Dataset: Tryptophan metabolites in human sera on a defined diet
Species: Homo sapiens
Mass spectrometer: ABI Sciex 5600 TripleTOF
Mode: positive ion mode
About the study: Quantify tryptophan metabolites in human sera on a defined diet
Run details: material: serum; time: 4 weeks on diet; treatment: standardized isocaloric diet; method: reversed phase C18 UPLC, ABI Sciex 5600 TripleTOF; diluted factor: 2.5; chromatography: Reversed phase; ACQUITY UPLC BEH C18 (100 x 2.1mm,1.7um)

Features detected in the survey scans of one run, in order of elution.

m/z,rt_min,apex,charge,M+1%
437.404,18.82,2.9e2,-,-
100.965,18.82,2.6e2,-,-
158.978,18.82,2.3e2,-,-
209.103,18.82,2.0e2,-,-
92.045,18.82,2.0e2,-,-
115.105,18.82,2.0e2,-,-
136.074,18.82,2.0e2,-,-
185.135,18.82,1.9e2,-,-
253.170,18.82,1.5e2,-,-
165.108,18.82,1.2e2,-,-
140.001,18.82,1.1e2,-,-
221.142,18.82,1.0e2,-,-
157.098,18.82,1.0e2,-,-
196.124,18.82,9.8e1,-,-
209.140,18.82,6.7e1,-,-
251.229,18.86,4.5e2,-,-
415.328,18.86,3.6e2,-,-
383.344,18.86,2.4e2,-,-
199.115,18.86,2.0e2,-,-
97.962,18.86,1.5e2,-,-
99.977,18.86,1.5e2,-,-
164.160,18.86,1.3e2,-,-
341.345,18.86,1.2e2,-,-
450.422,18.86,9.1e1,-,-
185.173,18.86,7.7e1,-,-
297.167,18.86,5.7e1,-,-
297.313,18.94,1.8e2,-,-
299.175,18.94,1.6e2,-,-
357.194,18.94,1.3e2,-,-
269.166,19.01,1.2e2,-,-
259.147,19.01,6.8e1,-,-
179.125,19.05,1.2e2,-,-
250.206,19.09,9.7e2,-,-
308.331,19.09,5.9e2,-,-
424.335,19.09,5.5e2,-,-
209.175,19.09,4.9e2,-,-
266.203,19.09,4.6e2,-,-
221.199,19.09,4.2e2,-,-
261.160,19.09,3.8e2,-,-
211.191,19.09,3.2e2,-,-
251.210,19.09,3.0e2,-,-
193.179,19.09,2.3e2,-,-
191.163,19.09,2.2e2,-,-
173.150,19.09,2.1e2,-,-
198.205,19.09,1.8e2,-,-
311.181,19.09,1.6e2,-,-
383.341,19.09,1.6e2,-,-
256.291,19.09,1.2e2,-,-
293.244,19.09,9.2e1,-,-
280.297,19.09,8.8e1,-,-
197.177,19.09,8.6e1,-,-
467.433,19.09,8.5e1,-,-
253.134,19.09,7.1e1,-,-
204.160,19.09,7.1e1,-,-
181.175,19.09,6.7e1,-,-
123.128,19.09,6.4e1,-,-
144.011,19.13,3.8e2,-,-
208.192,19.13,2.8e2,-,-
184.093,19.13,1.7e2,-,-
317.144,19.13,1.4e2,-,-
98.000,19.13,1.2e2,-,-
163.165,19.13,1.1e2,-,-
301.109,19.13,1.0e2,-,-
355.152,19.13,8.6e1,-,-
363.119,19.13,8.2e1,-,-
279.300,19.13,8.0e1,-,-
129.102,19.13,5.6e1,-,-
61.011,19.17,4.4e2,-,-
214.941,19.17,2.1e2,-,-
81.526,19.17,1.2e2,-,-
91.021,19.17,1.1e2,-,-
149.073,19.17,9.3e1,-,-
135.130,19.17,6.7e1,-,-
257.168,19.17,6.4e1,-,-
81.076,19.17,6.4e1,-,-
170.137,19.17,5.7e1,-,-
84.966,19.21,1.2e3,-,-
125.997,19.21,4.2e2,-,-
97.962,19.21,2.2e2,-,-
110.018,19.21,2.0e2,-,-
128.031,19.21,1.7e2,-,-
255.261,19.21,1.6e2,-,-
141.008,19.21,1.6e2,-,-
123.107,19.21,1.4e2,-,-
138.142,19.21,1.3e2,-,-
174.100,19.21,9.2e1,-,-
279.267,19.21,8.6e1,-,-
144.079,19.21,7.9e1,-,-
224.094,19.21,6.6e1,-,-
219.161,19.21,6.5e1,-,-
139.087,19.21,6.5e1,-,-
118.133,19.21,6.0e1,-,-
131.129,19.21,5.9e1,-,-
53.017,19.24,5.4e2,-,-
174.215,19.24,8.5e1,-,-
70.017,19.24,7.2e1,-,-
84.952,19.24,6.5e1,-,-
171.118,19.28,3.3e2,-,-
203.076,19.28,2.1e2,-,-
213.134,19.28,1.6e2,-,-
184.904,19.28,1.6e2,-,-
133.944,19.28,1.2e2,-,-
201.909,19.28,1.2e2,-,-
191.044,19.28,1.1e2,-,-
69.998,19.32,3.7e2,-,-
119.098,19.32,6.0e1,-,-
195.124,19.36,6.2e2,-,-
188.074,19.36,2.6e2,-,-
137.977,19.36,1.7e2,-,-
140.082,19.36,1.6e2,-,-
143.119,19.36,1.1e2,-,-
335.166,19.44,1.0e3,-,-
201.097,19.44,3.3e2,-,-
109.111,19.44,3.1e2,-,-
125.976,19.44,2.2e2,-,-
109.971,19.44,2.2e2,-,-
138.992,19.44,2.2e2,-,-
84.949,19.44,1.4e2,-,-
178.141,19.44,1.0e2,-,-
159.059,19.47,6.6e1,-,-
161.112,19.55,5.6e1,-,-
122.031,19.55,5.5e1,-,-
104.017,19.59,7.9e2,-,-
116.986,19.59,6.5e2,-,-
142.980,19.59,6.4e2,-,-
173.096,19.59,6.1e2,-,-
122.975,19.59,5.4e2,-,-
130.020,19.59,4.9e2,-,-
131.942,19.59,4.6e2,-,-
197.935,19.59,4.5e2,-,-
194.137,19.59,4.4e2,1,20
358.243,19.59,4.4e2,-,-
84.050,19.59,4.2e2,-,-
147.038,19.59,4.2e2,-,-
104.965,19.59,4.1e2,-,-
247.920,19.59,4.1e2,-,-
81.943,19.59,4.0e2,-,-
132.016,19.59,4.0e2,-,-
371.360,19.59,3.3e2,-,-
151.934,19.59,3.2e2,-,-
341.136,19.59,2.9e2,-,-
103.965,19.59,2.6e2,-,-
129.065,19.59,2.3e2,-,-
108.970,19.59,2.3e2,-,-
121.036,19.59,2.2e2,-,-
234.117,19.59,2.2e2,-,-
99.958,19.59,2.2e2,-,-
181.118,19.59,1.9e2,-,-
176.992,19.59,1.9e2,-,-
176.946,19.59,1.7e2,-,-
158.098,19.59,1.6e2,-,-
88.020,19.59,1.6e2,-,-
138.141,19.59,1.4e2,-,-
119.040,19.59,1.3e2,-,-
107.094,19.59,1.2e2,-,-
179.123,19.59,1.2e2,-,-
93.076,19.59,1.1e2,-,-
129.965,19.59,9.8e1,-,-
120.093,19.59,9.5e1,-,-
185.113,19.59,7.8e1,-,-
134.082,19.59,6.7e1,-,-
145.049,19.63,2.4e2,-,-
453.839,19.67,3.7e2,-,-
327.119,19.67,3.1e2,-,-
145.968,19.67,2.1e2,-,-
83.946,19.67,1.8e2,-,-
139.974,19.67,1.2e2,-,-
175.035,19.67,9.7e1,-,-
132.943,19.67,9.5e1,-,-
86.024,19.67,6.9e1,-,-
218.891,19.70,1.1e2,-,-
120.033,19.70,6.3e1,-,-
243.910,19.70,5.8e1,-,-
158.018,19.74,8.1e2,-,-
293.889,19.74,3.7e2,-,-
219.922,19.74,2.7e2,-,-
283.316,19.74,1.7e2,-,-
143.049,19.74,1.6e2,-,-
181.141,19.74,1.5e2,-,-
185.946,19.74,1.5e2,-,-
268.133,19.74,1.5e2,-,-
182.004,19.74,1.3e2,-,-
261.156,19.74,1.2e2,-,-
95.960,19.74,1.1e2,-,-
101.067,19.82,1.4e2,-,-
91.513,19.82,1.1e2,-,-
